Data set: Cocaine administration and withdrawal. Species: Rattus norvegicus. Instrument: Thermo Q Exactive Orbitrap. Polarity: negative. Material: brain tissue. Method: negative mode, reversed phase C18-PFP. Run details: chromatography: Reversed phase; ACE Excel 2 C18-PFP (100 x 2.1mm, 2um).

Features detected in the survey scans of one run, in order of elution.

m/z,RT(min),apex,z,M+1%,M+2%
666.3,3.84,1.5e4,-,-,-
532.3,3.84,1.1e4,-,-,-
698.3,3.85,2.5e4,-,-,-
708.3,3.86,1.8e4,-,-,-
281.2,3.86,1.7e4,1,21,-
494.2,3.86,1.2e4,1,28,-
601.4,3.86,1.2e4,1,39,-
558.3,3.86,7.8e3,-,-,-
987.8,3.86,2.2e4,1,48,14
599.0,3.86,1.4e4,1,28,-
944.6,3.86,9.9e3,-,-,-
249.1,3.86,7.6e3,-,-,-
364.2,3.87,2.8e4,1,21,7
749.1,3.87,2.7e4,-,-,-
998.8,3.87,1.7e4,1,41,-
762.7,3.87,1.4e4,-,-,-
744.4,3.87,8.1e3,-,-,-
860.2,3.87,5.8e3,-,-,-
744.8,3.88,3.7e4,1,13,-
346.1,3.88,1.5e4,1,24,-
650.3,3.88,1.3e4,-,-,-
609.8,3.88,1.2e4,-,-,-
363.1,3.88,8.5e3,-,-,-
595.6,3.88,8.0e3,-,-,-
993.3,3.88,7.0e3,-,-,-
570.3,3.88,6.5e3,1,31,-
477.4,3.89,3.6e4,1,21,-
650.6,3.89,2.2e4,-,-,-
813.2,3.89,7.9e3,1,68,-
636.3,3.90,2.0e4,1,14,9
430.4,3.90,7.9e3,-,-,-
499.2,3.90,7.9e3,1,36,-
493.3,3.90,6.1e3,-,-,-
636.2,3.90,1.8e4,-,-,-
411.3,3.90,9.8e3,1,35,-
885.6,3.91,1.4e4,1,19,-
884.8,3.91,1.2e4,-,-,-
250.8,3.91,1.2e4,-,-,-
885.0,3.92,1.8e4,-,-,-
648.3,3.92,1.4e4,-,-,-
373.3,3.92,1.0e4,1,30,-
809.6,3.92,6.5e3,-,-,-
614.6,3.92,6.0e3,1,27,-
250.3,3.92,5.9e3,-,-,-
269.1,3.93,3.0e4,1,16,-
517.9,3.93,9.7e3,-,-,-
309.2,3.93,6.8e3,1,27,-
483.3,3.94,7.1e3,-,-,-
150.0,3.94,6.1e3,-,-,-
586.2,3.94,5.8e3,-,-,-
852.5,3.94,1.0e4,-,-,-
436.2,3.94,6.4e3,-,-,-
228.2,3.94,6.0e3,-,-,-
810.7,3.94,5.5e3,-,-,-
680.2,3.95,1.6e4,1,16,9
853.3,3.95,1.1e4,-,-,-
907.4,3.95,9.7e3,-,-,-
636.9,3.95,9.5e3,-,-,-
848.8,3.95,6.0e3,-,-,-
629.7,3.96,3.7e4,-,-,-
787.3,3.96,3.2e4,1,24,-
411.3,3.96,9.8e3,-,-,-
981.2,3.96,9.6e3,1,27,-
849.8,3.96,8.2e3,-,-,-
838.5,3.97,3.5e4,-,-,-
265.0,3.97,2.3e4,1,13,-
834.3,3.97,1.4e4,1,43,-
731.1,3.97,1.3e4,1,22,-
975.0,3.97,9.5e3,-,-,-
980.7,3.97,8.6e3,-,-,-
838.0,3.98,3.5e4,-,-,-
558.6,3.98,7.0e3,1,21,-
584.9,3.98,6.0e3,-,-,-
274.2,3.99,2.1e4,-,-,-
242.2,3.99,1.3e4,-,-,-
783.5,3.99,7.5e3,-,-,-
444.3,4.00,1.0e4,1,41,-
298.2,4.00,8.9e3,1,26,-
895.9,4.01,1.2e4,1,71,-
862.8,4.01,1.1e4,-,-,-
863.4,4.01,7.7e3,-,-,-
458.3,4.02,6.4e3,1,39,-
883.5,4.03,1.6e4,1,49,19
697.7,4.03,1.2e4,-,-,-
730.2,4.03,6.2e3,-,-,-
807.0,4.03,6.1e3,-,-,-
973.7,4.03,5.9e3,-,-,-
766.3,4.03,1.7e4,-,-,-
930.4,4.03,1.3e4,1,73,-
781.1,4.04,1.4e4,1,29,-
442.3,4.05,1.0e4,-,-,-
675.9,4.05,6.2e3,-,-,-
332.1,4.06,3.0e4,1,25,-
776.8,4.06,1.6e4,-,-,-
845.2,4.06,1.2e4,-,-,-
941.5,4.06,8.3e3,-,-,-
297.4,4.06,5.6e3,-,-,-
827.6,4.07,3.3e4,1,28,-
794.4,4.07,1.0e4,-,-,-
757.6,4.07,6.3e3,-,-,-
